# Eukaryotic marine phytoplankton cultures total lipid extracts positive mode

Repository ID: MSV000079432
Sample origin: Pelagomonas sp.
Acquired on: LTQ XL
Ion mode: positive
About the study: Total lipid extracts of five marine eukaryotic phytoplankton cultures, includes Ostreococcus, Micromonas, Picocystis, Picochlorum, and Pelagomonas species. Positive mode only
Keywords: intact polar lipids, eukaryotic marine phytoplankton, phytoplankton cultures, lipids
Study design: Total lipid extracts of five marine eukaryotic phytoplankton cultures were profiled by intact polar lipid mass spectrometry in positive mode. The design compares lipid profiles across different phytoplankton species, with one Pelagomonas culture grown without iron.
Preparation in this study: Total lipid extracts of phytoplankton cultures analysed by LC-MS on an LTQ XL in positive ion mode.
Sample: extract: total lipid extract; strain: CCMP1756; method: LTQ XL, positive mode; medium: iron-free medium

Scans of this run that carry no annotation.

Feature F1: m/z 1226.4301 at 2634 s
954.384:34 986.568:34 1088.568:36 1090.241:35 1123.640:53 1156.639:49 1157.507:38 1180.001:58 1180.794:30 1191.232:52 1201.714:33 1202.572:62 1206.030:100 1207.533:36

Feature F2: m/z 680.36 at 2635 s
542.857:9 544.074:6 544.772:10 552.817:5 562.729:4 610.722:18 611.893:9 612.747:15 620.831:4 662.445:11 663.488:100

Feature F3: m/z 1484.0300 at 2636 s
1082.867:51 1189.959:27 1262.731:46 1387.290:27 1416.441:20 1440.525:19 1448.787:25 1450.175:77 1452.661:93 1456.193:16 1457.813:100 1461.675:14 1463.883:14 1465.141:20

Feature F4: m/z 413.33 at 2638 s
170.980:7 188.997:11 301.153:100 302.143:16 344.936:11

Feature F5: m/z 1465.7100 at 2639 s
1047.341:12 1267.071:38 1362.999:18 1388.622:25 1389.976:25 1395.324:18 1398.355:42 1414.770:56 1426.345:100 1435.275:87 1439.223:93 1440.163:35 1444.098:14 1454.423:15

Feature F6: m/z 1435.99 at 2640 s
1298.980:9 1331.589:9 1348.664:10 1365.659:19 1368.258:19 1397.993:74 1399.067:42 1403.267:52 1404.400:100 1405.752:62 1409.325:45 1415.658:10 1417.106:15 1420.939:9

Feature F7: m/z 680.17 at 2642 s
542.752:23 544.810:23 552.868:16 560.721:9 562.756:12 564.805:10 610.769:63 611.913:25 612.727:37 622.691:8 632.739:15 633.804:12 661.495:21 663.330:100

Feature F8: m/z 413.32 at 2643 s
170.978:9 189.044:11 216.935:4 301.159:100 302.205:14 344.828:15

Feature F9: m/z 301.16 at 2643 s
171.020:100 188.910:96 190.015:10

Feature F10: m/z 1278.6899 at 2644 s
860.143:42 1074.431:31 1111.201:29 1140.956:43 1193.684:30 1208.510:61 1211.309:30 1239.421:28 1242.802:100 1243.738:38 1245.436:26 1254.755:51 1259.560:87 1267.172:32

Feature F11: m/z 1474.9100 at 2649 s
787.177:11 1091.906:12 1136.707:10 1336.770:13 1351.371:17 1405.000:75 1429.047:100 1429.780:66 1438.152:68 1441.057:27 1444.183:10 1444.941:10 1445.712:69 1449.787:71

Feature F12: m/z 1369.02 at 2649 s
599.838:8 1168.931:28 1174.302:14 1204.298:13 1299.308:21 1312.739:9 1327.479:33 1333.498:9 1340.586:63 1342.343:69 1344.892:77 1346.535:28 1347.483:100 1349.511:14

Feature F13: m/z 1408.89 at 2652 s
1122.617:38 1245.747:13 1270.497:12 1295.859:8 1306.916:8 1338.903:17 1361.262:9 1363.949:13 1370.064:34 1374.801:100 1380.054:8 1382.486:55 1387.711:10 1390.994:8

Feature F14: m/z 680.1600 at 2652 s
408.810:8 542.814:31 544.811:27 552.726:15 610.706:47 611.801:19 612.808:34 620.877:10 623.096:9 632.805:10 633.840:8 661.678:11 662.884:31 663.538:100

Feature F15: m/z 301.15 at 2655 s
170.916:78 171.992:7 188.991:100 190.032:10

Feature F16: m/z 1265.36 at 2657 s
1107.879:22 1126.083:18 1128.283:35 1149.683:22 1161.779:26 1172.701:23 1195.436:21 1196.464:77 1218.147:22 1229.585:68 1230.731:33 1237.813:44 1241.822:100 1243.835:100

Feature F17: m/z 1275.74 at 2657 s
1156.984:23 1205.181:25 1206.151:23 1207.222:29 1208.378:24 1212.003:20 1231.878:13 1234.057:74 1241.140:14 1250.860:13 1251.703:100 1253.187:28 1257.003:24 1259.751:13

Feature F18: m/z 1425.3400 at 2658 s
1004.344:12 1084.604:15 1294.669:10 1319.575:75 1325.685:23 1352.385:12 1361.445:17 1364.635:100 1382.866:23 1389.581:16 1397.534:77 1399.736:22 1400.907:41 1402.059:16

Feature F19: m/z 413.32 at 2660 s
171.001:8 188.926:11 301.147:100 302.209:16 344.857:17 352.886:4

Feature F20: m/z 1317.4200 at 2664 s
1112.340:23 1216.929:23 1247.548:25 1249.222:50 1263.956:41 1270.028:38 1279.145:35 1281.044:42 1282.199:49 1283.059:56 1283.861:23 1290.690:100 1292.578:32 1298.656:40

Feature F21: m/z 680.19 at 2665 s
496.924:8 542.722:23 543.689:8 544.843:26 552.837:16 564.737:7 610.713:31 611.788:11 612.767:35 622.989:10 632.764:9 661.412:14 662.771:20 663.517:100

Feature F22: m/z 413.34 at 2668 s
170.886:9 188.945:10 301.161:100 302.225:14 344.770:16 352.888:4

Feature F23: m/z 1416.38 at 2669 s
1278.632:12 1280.393:13 1346.224:13 1370.953:44 1376.442:50 1379.964:11 1380.835:41 1382.485:46 1383.244:14 1387.616:100 1389.121:12 1391.851:65 1392.709:99 1394.181:14

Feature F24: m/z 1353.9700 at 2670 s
1148.682:22 1216.440:26 1257.277:23 1272.271:28 1279.865:25 1284.069:18 1285.429:43 1286.215:18 1289.446:93 1296.274:39 1306.565:29 1308.078:27 1318.757:26 1325.773:100

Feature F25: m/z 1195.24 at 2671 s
563.251:50 564.300:19 619.386:32 675.436:37 729.003:100 729.988:32 731.416:46 732.393:16 784.460:45 785.162:47 786.104:18 840.881:64 897.033:20 1125.448:19

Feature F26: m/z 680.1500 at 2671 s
542.842:23 543.993:9 544.847:25 552.885:18 562.804:10 610.700:46 611.878:20 612.846:25 620.769:8 622.767:8 632.867:8 661.477:19 662.763:15 663.531:100

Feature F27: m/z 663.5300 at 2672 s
495.208:4 551.357:44 606.764:19 607.448:100

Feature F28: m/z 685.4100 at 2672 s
266.965:6 341.049:42 341.988:11 343.012:8 355.102:21 356.139:6 429.065:100 430.042:34 431.054:17 548.780:7 616.712:9 617.776:4 638.860:5

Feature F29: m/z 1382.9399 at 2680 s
1174.922:11 1263.617:10 1270.987:13 1313.236:14 1314.443:11 1323.191:67 1329.317:11 1335.870:12 1347.693:11 1351.386:16 1353.137:65 1353.973:30 1357.478:100 1359.331:25

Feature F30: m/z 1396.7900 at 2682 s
725.715:15 943.378:18 1265.569:25 1308.699:51 1343.201:45 1349.129:51 1360.421:23 1361.306:24 1362.998:30 1372.897:100 1378.290:17 1380.265:19 1382.915:27 1384.170:24

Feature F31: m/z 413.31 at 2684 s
170.868:8 188.947:10 301.144:100 302.184:16 344.838:18

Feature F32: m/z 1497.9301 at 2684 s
985.995:13 1335.869:11 1357.569:13 1376.333:10 1403.746:12 1417.388:10 1428.234:21 1430.553:10 1445.150:11 1456.812:46 1465.896:100 1468.858:21 1474.894:10 1477.469:28

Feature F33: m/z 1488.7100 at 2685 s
1111.505:14 1188.412:19 1392.214:14 1418.759:19 1421.714:35 1428.094:16 1450.495:26 1451.912:100 1452.809:31 1453.806:33 1455.635:14 1463.112:55 1464.505:94 1466.139:74

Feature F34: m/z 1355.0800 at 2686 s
624.005:15 1150.573:32 1215.430:12 1216.348:31 1229.239:19 1237.554:13 1261.693:13 1284.624:23 1319.313:19 1324.654:52 1326.058:60 1327.872:67 1328.479:100 1337.445:18

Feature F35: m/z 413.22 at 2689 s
170.945:7 189.004:10 216.861:4 218.849:5 301.150:100 302.200:16 344.801:14

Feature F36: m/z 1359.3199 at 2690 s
587.612:11 1223.813:14 1289.235:21 1291.373:19 1321.737:13 1323.767:61 1324.858:15 1325.690:14 1330.181:84 1333.374:13 1335.335:13 1336.337:100 1337.484:14 1342.127:24

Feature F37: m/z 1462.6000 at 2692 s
926.091:27 1096.615:26 1327.670:20 1330.507:63 1348.880:25 1391.180:28 1394.152:43 1402.508:23 1418.304:24 1419.143:79 1424.231:20 1431.922:100 1437.245:36 1446.357:66

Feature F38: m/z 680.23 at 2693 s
542.743:14 544.802:12 552.805:6 554.817:4 562.760:4 564.852:5 610.693:19 611.744:8 612.817:18 623.034:5 661.408:10 662.654:10 663.483:100

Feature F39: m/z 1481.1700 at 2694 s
1368.211:7 1388.505:9 1392.941:13 1415.365:7 1420.352:10 1424.484:30 1431.533:29 1436.122:64 1443.745:100 1444.571:9 1455.738:9 1456.914:46 1461.523:7 1470.309:7

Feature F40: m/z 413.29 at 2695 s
171.024:9 188.929:10 218.989:4 301.126:100 302.141:16 344.945:18 352.921:5

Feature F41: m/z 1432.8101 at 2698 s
1249.713:20 1301.854:19 1330.389:29 1375.256:30 1386.908:17 1393.212:63 1396.204:83 1397.421:50 1398.421:56 1403.296:41 1405.692:16 1407.122:29 1409.488:100 1418.827:24

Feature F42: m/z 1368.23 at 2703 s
1181.368:14 1230.183:13 1242.297:14 1265.541:12 1280.193:12 1298.642:27 1320.538:11 1335.749:14 1340.590:33 1342.761:100 1344.445:16 1349.000:18 1350.090:16 1351.024:16

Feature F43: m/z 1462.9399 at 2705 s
1390.518:47 1393.748:12 1417.150:44 1418.804:25 1422.647:13 1425.153:30 1426.036:100 1427.164:32 1429.161:33 1435.796:22 1437.310:54 1441.469:23 1443.109:15 1447.635:16

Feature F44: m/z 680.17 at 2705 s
542.670:14 544.774:14 552.813:7 562.873:6 564.813:6 610.690:33 611.675:8 612.765:20 620.695:6 632.768:7 634.724:5 661.420:9 662.768:16 663.459:100

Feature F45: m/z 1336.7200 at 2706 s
1082.799:18 1200.593:19 1266.572:24 1268.150:21 1270.658:21 1292.724:100 1294.687:34 1299.052:96 1301.973:30 1303.816:74 1305.454:23 1309.329:22 1312.821:19 1314.032:29

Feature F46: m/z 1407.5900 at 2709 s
1021.099:10 1261.635:10 1339.276:8 1353.016:8 1364.012:48 1365.472:29 1371.121:44 1373.087:30 1378.142:79 1379.796:100 1383.462:21 1384.319:8 1387.750:15 1390.371:17

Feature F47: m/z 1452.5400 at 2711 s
962.298:11 1091.654:11 1132.547:9 1140.873:10 1248.429:8 1370.272:17 1390.570:53 1397.951:100 1405.450:10 1414.288:22 1417.524:15 1423.449:17 1426.961:89 1430.935:11

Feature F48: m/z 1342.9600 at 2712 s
1092.375:14 1205.412:16 1206.801:14 1230.892:26 1274.831:32 1284.790:24 1290.740:22 1295.879:15 1307.415:59 1317.368:82 1319.467:100 1323.172:21 1324.213:21 1325.055:22

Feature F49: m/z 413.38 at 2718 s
170.973:9 189.023:9 301.167:100 302.235:14 344.906:15

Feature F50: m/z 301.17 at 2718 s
170.921:79 171.890:10 188.983:100 190.003:9

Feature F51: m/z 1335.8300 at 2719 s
849.389:10 1131.729:18 1201.644:10 1232.131:37 1236.057:27 1266.199:12 1267.561:10 1293.428:12 1298.141:18 1299.834:18 1300.995:20 1308.157:9 1311.531:100 1319.080:9

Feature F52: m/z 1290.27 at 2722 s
648.538:20 959.522:25 1094.547:19 1119.522:27 1187.364:19 1220.231:29 1222.251:40 1254.068:100 1254.884:89 1255.794:40 1256.633:18 1257.676:20 1267.831:22 1272.500:21

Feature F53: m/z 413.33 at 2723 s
170.871:8 189.030:11 301.150:100 302.206:16 344.810:16

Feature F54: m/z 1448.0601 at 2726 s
1310.488:7 1311.232:12 1344.582:7 1354.675:12 1377.598:13 1382.644:14 1390.635:13 1392.765:17 1412.536:8 1414.123:9 1416.807:48 1420.503:71 1423.234:100 1431.482:8

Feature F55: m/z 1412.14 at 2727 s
1203.926:80 1309.148:27 1341.366:34 1351.491:24 1370.917:43 1374.989:24 1377.924:35 1380.401:100 1381.046:42 1381.819:74 1382.940:77 1384.473:31 1385.159:74 1387.992:25

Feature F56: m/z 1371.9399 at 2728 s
1244.210:25 1267.460:18 1295.549:23 1302.448:35 1307.770:21 1309.708:55 1314.895:48 1324.408:37 1334.949:34 1336.367:28 1346.169:100 1348.923:60 1351.147:47 1352.514:22

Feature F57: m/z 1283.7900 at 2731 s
1146.563:57 1180.287:36 1214.305:67 1226.437:40 1235.846:41 1237.760:31 1248.127:63 1249.760:87 1250.534:31 1253.573:100 1254.692:30 1259.972:42 1261.209:31 1265.002:35

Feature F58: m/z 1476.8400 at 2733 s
1255.419:16 1268.273:21 1406.517:15 1417.975:98 1436.755:9 1440.204:21 1441.337:10 1445.427:74 1450.730:100 1452.238:30 1453.571:50 1459.156:7 1460.865:8 1466.573:9

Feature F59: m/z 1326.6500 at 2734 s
1065.207:25 1143.328:13 1184.027:15 1228.497:16 1232.909:17 1242.103:31 1278.057:14 1279.153:22 1288.960:62 1292.854:17 1295.172:100 1301.814:25 1302.775:15 1307.157:21

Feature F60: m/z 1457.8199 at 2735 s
996.378:8 1352.215:8 1358.365:12 1360.027:9 1400.417:12 1412.622:14 1418.794:18 1422.259:58 1424.339:8 1426.061:100 1426.661:68 1432.964:9 1434.892:36 1446.151:8

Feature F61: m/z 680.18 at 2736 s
542.694:11 544.736:11 552.722:4 562.741:5 610.736:20 611.794:7 612.786:17 622.969:8 632.843:4 633.767:4 661.534:9 663.330:100

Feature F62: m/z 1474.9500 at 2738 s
1170.649:27 1183.778:4 1265.877:5 1280.475:5 1404.603:4 1406.419:5 1407.022:5 1421.426:29 1438.152:8 1438.988:7 1449.112:100 1455.048:5 1456.217:4

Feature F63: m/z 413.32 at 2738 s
170.983:8 188.976:9 301.167:100 302.214:13 344.750:15 352.891:4

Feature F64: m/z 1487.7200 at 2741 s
1281.573:9 1409.411:18 1417.912:11 1436.781:9 1438.242:63 1439.950:12 1441.021:8 1450.626:36 1455.950:15 1457.486:48 1458.395:100 1460.373:16 1461.375:42 1469.190:13

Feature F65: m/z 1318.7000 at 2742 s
1181.528:15 1249.486:12 1250.952:16 1257.451:14 1260.231:13 1272.528:20 1273.705:14 1282.087:13 1282.755:12 1285.887:30 1287.704:12 1291.863:100 1294.279:16 1299.264:13

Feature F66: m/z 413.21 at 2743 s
170.932:6 189.019:10 216.953:5 301.161:100 302.162:17 344.789:14 352.887:4 354.896:4

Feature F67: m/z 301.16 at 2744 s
170.945:100 171.986:19 188.990:92 190.010:9

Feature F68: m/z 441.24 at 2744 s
171.003:10 256.825:11 315.120:100 316.207:17 322.856:9 328.087:8 371.846:9 372.820:37 380.257:9 381.331:8 382.821:25 384.087:28 422.511:14 423.260:8

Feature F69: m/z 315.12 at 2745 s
165.085:21 167.027:5 170.923:100 171.939:6 188.888:54 189.917:9 209.033:5 231.217:4 246.124:6 247.089:28 257.162:6

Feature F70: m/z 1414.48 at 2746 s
1321.319:5 1364.321:16 1378.664:5 1388.868:13 1390.171:100 1391.642:5 1397.356:4

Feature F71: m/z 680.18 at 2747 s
542.785:14 543.916:6 544.788:17 552.640:10 562.671:9 610.686:25 611.948:11 612.770:20 622.695:6 632.872:8 634.939:7 661.387:13 662.687:18 663.471:100

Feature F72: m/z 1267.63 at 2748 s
794.286:15 1030.952:27 1130.605:17 1163.897:17 1167.007:13 1198.609:22 1199.760:25 1203.402:31 1210.404:37 1225.382:100 1228.039:36 1232.379:44 1243.952:20 1248.680:29

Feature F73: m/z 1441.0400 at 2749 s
715.802:10 1234.142:11 1299.307:16 1359.397:9 1377.252:10 1388.570:9 1395.301:84 1405.765:9 1407.403:48 1410.266:12 1412.804:100 1415.779:60 1416.567:73 1417.511:18

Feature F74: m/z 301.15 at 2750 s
170.884:79 188.982:100 189.950:11

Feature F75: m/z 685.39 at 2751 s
266.983:7 281.066:4 341.047:47 342.070:15 343.074:10 355.048:19 356.167:7 358.812:5 429.062:100 430.059:37 430.992:20 548.782:8 616.720:12

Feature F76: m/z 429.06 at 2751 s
341.026:100 342.027:23 358.650:14

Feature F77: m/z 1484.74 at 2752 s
1335.103:77 1380.488:9 1385.383:11 1392.815:9 1429.139:9 1448.889:30 1453.548:24 1454.164:66 1455.464:84 1457.962:10 1458.773:81 1460.370:100 1461.640:15 1469.295:10

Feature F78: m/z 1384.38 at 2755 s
1063.102:27 1110.093:22 1242.372:26 1249.109:31 1283.328:35 1314.419:22 1324.467:21 1348.574:22 1349.726:93 1350.431:29 1357.358:100 1360.211:22 1364.110:54 1364.739:26

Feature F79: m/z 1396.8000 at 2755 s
1305.242:17 1327.333:21 1329.814:77 1331.433:25 1332.500:24 1338.357:17 1342.492:75 1362.432:16 1372.355:100 1373.852:91 1375.164:19 1379.878:41 1382.646:49 1388.362:23

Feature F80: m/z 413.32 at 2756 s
170.972:6 189.019:9 301.139:100 302.161:14 344.820:14

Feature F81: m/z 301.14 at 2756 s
170.961:88 171.928:11 189.007:100 190.176:4

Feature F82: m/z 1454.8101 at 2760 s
1376.446:48 1386.968:6 1417.388:6 1418.217:6 1422.489:9 1427.671:28 1430.234:100 1435.412:9

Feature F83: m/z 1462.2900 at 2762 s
699.352:16 1018.380:22 1129.195:20 1321.781:63 1358.874:19 1362.702:21 1367.705:27 1393.814:22 1402.267:44 1424.772:23 1427.826:85 1428.507:81 1433.702:51 1436.845:100

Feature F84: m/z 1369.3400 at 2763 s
1231.988:16 1296.593:34 1299.120:11 1300.339:11 1301.509:24 1306.234:16 1309.286:22 1323.033:22 1326.301:58 1331.064:12 1334.209:100 1336.855:42 1350.614:17 1351.968:13

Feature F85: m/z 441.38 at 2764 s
171.019:11 258.833:11 315.115:100 316.259:15 372.887:39 373.879:10 380.270:8 381.091:12 383.012:14 384.062:10 384.981:11 395.002:12 404.971:9 423.202:12

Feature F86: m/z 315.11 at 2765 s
133.045:9 171.019:100 171.828:23 188.966:14 196.820:7 246.943:67 270.070:6 296.774:17

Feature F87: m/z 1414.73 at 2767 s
971.074:5 1279.086:4 1344.687:9 1347.218:7 1352.803:5 1369.338:6 1376.601:23 1378.430:18 1380.145:4 1384.375:20 1386.182:21 1388.102:100 1388.797:34 1390.849:6

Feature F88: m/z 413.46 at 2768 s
170.911:9 189.009:10 301.137:100 302.164:17 344.896:16 352.770:5

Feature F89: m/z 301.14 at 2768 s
170.917:81 188.913:100 190.003:12

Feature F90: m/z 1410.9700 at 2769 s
826.862:10 1196.958:15 1276.632:8 1306.326:8 1307.824:13 1324.560:10 1334.882:20 1346.054:7 1363.527:10 1364.205:100 1367.330:65 1377.313:20 1386.494:71 1392.179:30

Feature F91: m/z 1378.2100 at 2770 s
680.897:8 898.201:10 996.379:20 1143.414:10 1217.683:11 1240.775:9 1301.272:15 1308.235:9 1337.592:16 1340.175:43 1353.649:96 1354.573:13 1356.542:100 1368.302:9
